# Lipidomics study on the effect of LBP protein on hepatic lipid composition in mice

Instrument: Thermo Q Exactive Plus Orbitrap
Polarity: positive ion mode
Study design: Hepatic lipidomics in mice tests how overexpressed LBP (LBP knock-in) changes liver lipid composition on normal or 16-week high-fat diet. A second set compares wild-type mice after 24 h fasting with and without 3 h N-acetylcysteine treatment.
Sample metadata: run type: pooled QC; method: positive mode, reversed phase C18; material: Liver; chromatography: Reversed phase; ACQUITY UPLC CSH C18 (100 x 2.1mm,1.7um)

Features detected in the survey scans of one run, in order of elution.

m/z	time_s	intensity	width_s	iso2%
202.4106	750	1.2e6	8	-
311.2594	750	9.0e5	10	-
682.6377	750	7.5e5	11	-
814.6324	751	1.5e6	4	-
770.6542	752	1.4e6	9	-
783.5762	752	1.3e6	6	-
876.8045	752	1.1e6	16	-
265.2536	752	1.0e6	8	-
639.5155	753	3.1e6	5	-
722.6700	753	1.9e6	5	-
853.8081	753	8.3e5	6	-
814.6438	753	6.4e5	7	-
297.2436	754	1.1e6	333	-
877.6429	754	1.1e6	5	-
680.6229	754	9.9e5	7	-
868.6804	756	3.8e6	11	17
711.5180	756	2.1e6	5	-
580.5404	756	1.1e6	4	-
596.5641	756	9.8e5	6	-
561.5265	756	5.9e5	5	-
601.5203	757	1.8e6	5	-
837.6756	757	8.3e5	8	-
627.5357	757	5.1e5	4	-
552.5740	757	4.6e5	5	-
1018.7447	758	8.8e5	9	-
1023.7004	758	6.4e5	5	-
692.6229	761	8.1e6	7	13
685.5206	761	5.4e6	7	12
1290.0825	761	2.5e6	7	44
758.6089	761	2.4e6	6	-
751.5669	761	2.4e6	6	-
864.6494	761	1.1e6	6	-
767.5418	761	8.2e5	7	-
365.3065	761	5.9e5	12	-
1316.1034	761	5.3e5	7	-
737.5335	761	4.7e5	9	-
749.5521	761	4.3e5	6	-
341.3064	762	9.5e6	6	-
842.6672	762	9.4e6	7	15
337.2750	762	8.3e6	6	-
629.5541	762	2.6e6	7	-
269.2275	762	2.4e6	6	-
796.5867	762	2.2e6	9	17
647.5641	762	2.1e6	7	13
494.5319	762	1.9e6	6	-
748.5874	762	1.5e6	6	-
367.3223	762	1.5e6	6	-
770.6539	762	8.2e5	7	-
768.5565	762	6.8e5	16	-
818.5685	762	5.6e5	7	-
750.5593	762	4.9e5	7	-
566.5533	763	3.3e6	7	-
800.6203	763	2.6e6	8	16
1263.1205	763	1.9e6	6	-
610.5440	763	8.5e5	23	-
639.6414	763	6.0e5	6	-
653.6597	763	5.1e5	5	-
822.6018	763	4.6e5	7	-
245.2276	763	4.2e5	10	-
721.7218	764	2.8e6	6	-
707.7063	764	2.8e6	6	14
664.6356	764	1.8e6	5	-
285.2225	764	1.4e6	6	-
658.5583	764	1.0e6	6	-
411.4004	764	1.0e6	6	-
678.6543	764	9.8e5	5	-
481.4755	764	7.0e5	5	-
850.6374	764	6.5e5	9	-
428.4271	764	6.3e5	6	-
765.6470	764	5.8e5	8	-
1237.1007	765	1.2e6	6	-
782.6529	765	1.2e6	6	-
667.6743	765	8.6e5	6	-
787.6130	765	8.5e5	11	-
1236.1611	765	7.8e5	4	-
827.7048	765	5.9e5	8	-
783.6134	765	4.3e5	12	-
681.6906	767	3.3e6	6	-
695.7063	767	2.6e6	6	11
638.6224	767	1.9e6	10	-
632.5402	767	1.4e6	8	31
652.6387	767	8.4e5	5	-
782.6103	767	5.3e5	8	-
792.6748	768	2.7e6	6	-
463.4505	768	2.3e6	5	-
1210.1451	768	1.5e6	5	-
848.6426	768	7.6e5	6	-
808.6253	768	5.9e5	5	-
815.7036	769	8.0e6	6	13
824.6215	769	1.8e6	8	21
1262.1760	769	1.2e6	10	-
628.6062	771	8.6e6	6	13
684.5739	771	1.6e6	6	20
747.7379	771	1.4e6	8	17
693.5468	771	1.4e6	6	-
733.7220	771	1.4e6	8	-
690.6549	771	1.4e6	6	-
1314.2080	771	1.3e6	5	-
837.6859	771	1.3e6	6	25
695.5622	771	1.2e6	18	14
1018.7454	771	1.0e6	6	31
1023.7007	771	1.0e6	6	-
705.6674	771	5.1e5	6	-
704.6702	771	5.0e5	6	-
688.5912	772	1.6e6	6	-
1452.2590	772	1.0e6	5	-
804.6997	772	5.9e5	6	-
691.6758	772	5.2e5	5	-
766.6590	773	5.1e6	6	13
822.6267	773	2.0e6	6	-
829.7292	773	8.4e5	4	-
1288.1924	773	7.7e5	5	-
874.6391	773	6.4e5	6	-
1591.3172	773	6.4e5	5	-
605.6092	773	5.7e5	24	-
830.6670	773	4.8e5	20	-
789.6880	774	1.0e7	7	14
811.6698	774	1.5e6	5	-
664.6375	774	1.0e6	7	-
1426.2445	774	7.4e5	5	53
804.6488	774	4.6e5	5	-
602.5902	775	8.5e6	7	-
598.5624	775	1.5e6	7	38
658.5579	775	1.5e6	7	24
707.7059	775	1.3e6	8	-
721.7215	775	1.2e6	7	-
1289.1352	775	6.4e5	9	48
627.5367	775	5.7e5	8	-
1044.7608	775	5.1e5	32	-
742.6017	775	4.4e5	7	-
827.7042	777	3.9e6	7	-
692.6228	777	3.3e6	8	-
685.5202	777	2.8e6	7	17
647.5640	777	1.3e6	5	-
522.4456	777	9.3e5	7	-
849.6865	777	7.6e5	8	-
868.6830	777	7.1e5	8	-
628.5563	777	5.1e5	7	-
605.5151	778	1.3e6	5	-
960.7388	778	1.0e6	7	-
732.6177	780	2.6e6	7	14
737.5725	780	2.3e6	5	-
654.5706	780	2.0e6	7	-
681.5466	780	1.1e6	7	-
659.5277	780	9.8e5	5	-
760.6493	780	9.0e5	5	-
682.6016	780	6.9e5	5	-
982.7208	780	5.5e5	7	-
855.6970	781	2.0e6	7	-
676.5906	781	1.1e6	7	-
880.6834	781	5.6e5	5	-
743.7094	781	4.3e5	7	-
943.6204	781	4.3e5	8	-
833.7137	782	5.8e6	7	16
626.5751	782	4.5e6	7	12
839.6431	782	4.1e6	7	19
631.5308	782	3.5e6	8	10
891.6579	782	2.9e6	8	12
824.1720	782	2.7e6	5	-
200.4188	782	2.3e6	7	-
690.6068	782	1.8e6	18	-
200.4248	782	1.4e6	7	-
200.6695	782	1.2e6	7	-
1602.3674	782	1.0e6	5	-
1224.0110	782	9.8e5	5	-
828.6457	782	8.6e5	5	-
901.6119	782	7.1e5	8	-
885.6409	782	7.0e5	9	-
200.6755	782	6.7e5	5	-
921.6367	782	6.3e5	10	-
205.9143	782	6.3e5	7	-
647.5042	782	5.8e5	8	-
820.6616	782	5.5e5	7	-
1433.2132	782	5.0e5	5	-
591.5377	782	4.9e5	8	-
855.1555	782	4.7e5	5	-
311.2228	782	4.5e5	88	-
776.6565	784	2.2e6	7	22
655.5726	784	8.6e5	12	-
1018.7468	784	5.7e5	5	-
420.3209	784	5.2e5	8	-
858.1646	784	5.1e5	5	-
652.5909	785	2.6e6	8	26
672.5963	785	1.6e6	5	-
740.6454	785	1.4e6	13	-
878.7041	785	7.0e5	5	-
716.6240	785	6.3e5	5	-
721.5770	785	5.2e5	8	-
959.6455	785	5.0e5	9	-
657.5464	786	3.3e6	6	-
677.5515	786	2.1e6	6	-
745.6003	786	1.4e6	13	-
833.1514	786	1.0e6	8	-
817.2199	786	8.9e5	5	60
851.7556	786	4.8e5	13	-
673.5192	786	4.6e5	6	-
771.6145	788	9.6e6	13	-
859.2547	788	6.4e6	8	49
794.6908	788	2.7e6	16	20
208.0577	788	2.6e6	6	-
